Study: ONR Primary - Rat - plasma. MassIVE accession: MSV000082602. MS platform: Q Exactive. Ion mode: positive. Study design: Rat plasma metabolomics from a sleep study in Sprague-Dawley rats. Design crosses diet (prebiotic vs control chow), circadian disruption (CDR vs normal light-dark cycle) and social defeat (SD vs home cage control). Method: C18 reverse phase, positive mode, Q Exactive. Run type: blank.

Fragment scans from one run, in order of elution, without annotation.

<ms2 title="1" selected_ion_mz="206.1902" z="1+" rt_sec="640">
<masses>72.9373 88.0216 113.9637 114.9661 115.9641 116.0530 116.9719 131.9743 132.9761 133.9747 156.9912 165.9913 184.0018 206.1903</masses>
<heights>2 2 32 12 100 3 3 16 8 32 2 7 13 71</heights>
</ms2>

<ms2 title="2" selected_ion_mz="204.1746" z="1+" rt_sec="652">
<masses>113.9636 131.9741 154.9905 204.1747</masses>
<heights>26 15 3 100</heights>
</ms2>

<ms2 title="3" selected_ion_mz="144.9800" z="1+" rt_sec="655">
<masses>62.9295 103.9556 121.9661 122.9694 144.9822</masses>
<heights>20 12 100 2 3</heights>
</ms2>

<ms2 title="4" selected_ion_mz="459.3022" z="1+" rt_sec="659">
<masses>57.0703 62.0680 65.9827 178.1654 235.0520 291.1128 347.1768 347.9314 403.2372</masses>
<heights>12 6 7 8 35 53 100 7 9</heights>
</ms2>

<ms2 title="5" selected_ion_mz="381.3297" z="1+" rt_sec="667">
<masses>71.9257 85.9322 129.0480 145.0428 381.3293</masses>
<heights>4 4 19 24 100</heights>
</ms2>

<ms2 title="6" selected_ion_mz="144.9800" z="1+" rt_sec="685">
<masses>62.9295 103.9556 121.9662 144.9821</masses>
<heights>19 12 100 4</heights>
</ms2>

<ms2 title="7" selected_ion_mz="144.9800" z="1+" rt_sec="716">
<masses>62.9295 80.9399 103.9556 121.9662 122.9701 144.9821</masses>
<heights>16 1 12 100 1 4</heights>
</ms2>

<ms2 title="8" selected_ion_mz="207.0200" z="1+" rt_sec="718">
<masses>115.9642 133.9748 156.9909 165.9911 184.0016</masses>
<heights>100 32 4 3 15</heights>
</ms2>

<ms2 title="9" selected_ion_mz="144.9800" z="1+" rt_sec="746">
<masses>62.9295 103.9556 121.9662 122.9697 144.9822</masses>
<heights>15 13 100 1 4</heights>
</ms2>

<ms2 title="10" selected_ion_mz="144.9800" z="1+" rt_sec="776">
<masses>62.9295 103.9555 121.9661 122.9698 144.9821</masses>
<heights>16 13 100 1 4</heights>
</ms2>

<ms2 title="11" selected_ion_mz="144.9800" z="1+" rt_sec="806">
<masses>62.9295 103.9556 121.9661 122.9705 144.9821</masses>
<heights>19 13 100 1 4</heights>
</ms2>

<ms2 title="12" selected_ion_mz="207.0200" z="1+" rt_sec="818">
<masses>52.9037 83.0611 115.9642 116.9722 133.9747 156.9911 165.9909 184.0017</masses>
<heights>1 1 100 3 31 3 10 12</heights>
</ms2>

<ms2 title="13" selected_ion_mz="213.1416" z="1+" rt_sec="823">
<masses>88.0762 90.9031 98.9612 129.0478 131.0269 131.9298 145.0427 149.9406 172.9569 179.1001 195.1313 213.1421</masses>
<heights>4 5 3 15 4 49 19 100 8 4 17 84</heights>
</ms2>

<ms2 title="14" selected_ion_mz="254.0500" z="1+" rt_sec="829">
<masses>62.9295 130.9670 148.9772 150.9753 162.9925 191.0247 203.0240 204.0193 205.0034 205.0223 205.0405 212.2373 230.0365 254.0466</masses>
<heights>5 4 92 5 7 5 20 100 45 15 8 5 4 61</heights>
</ms2>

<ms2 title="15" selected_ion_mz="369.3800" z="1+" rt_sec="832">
<masses>86.0968 324.3262 325.3293 329.1461 369.3850</masses>
<heights>1 100 11 3 66</heights>
</ms2>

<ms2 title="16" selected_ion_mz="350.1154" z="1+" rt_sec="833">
<masses>69.0450 98.1233 268.0617 309.0882</masses>
<heights>8 3 100 33</heights>
</ms2>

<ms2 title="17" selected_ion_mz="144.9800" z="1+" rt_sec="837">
<masses>62.9295 103.9556 121.9662 122.9695 131.9617 144.9822</masses>
<heights>20 22 100 1 1 3</heights>
</ms2>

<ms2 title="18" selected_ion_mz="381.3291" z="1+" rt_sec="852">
<masses>53.0294 102.0666 129.0478 145.0429 336.1776 347.2939 363.3184 365.2976 381.3297</masses>
<heights>2 3 17 27 3 3 4 4 100</heights>
</ms2>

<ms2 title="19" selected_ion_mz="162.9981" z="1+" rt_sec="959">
<masses>80.9453 84.9598 102.9703 104.9021 116.9663 120.9809 139.9823 140.0300 143.9975</masses>
<heights>10 69 5 5 34 5 100 25 6</heights>
</ms2>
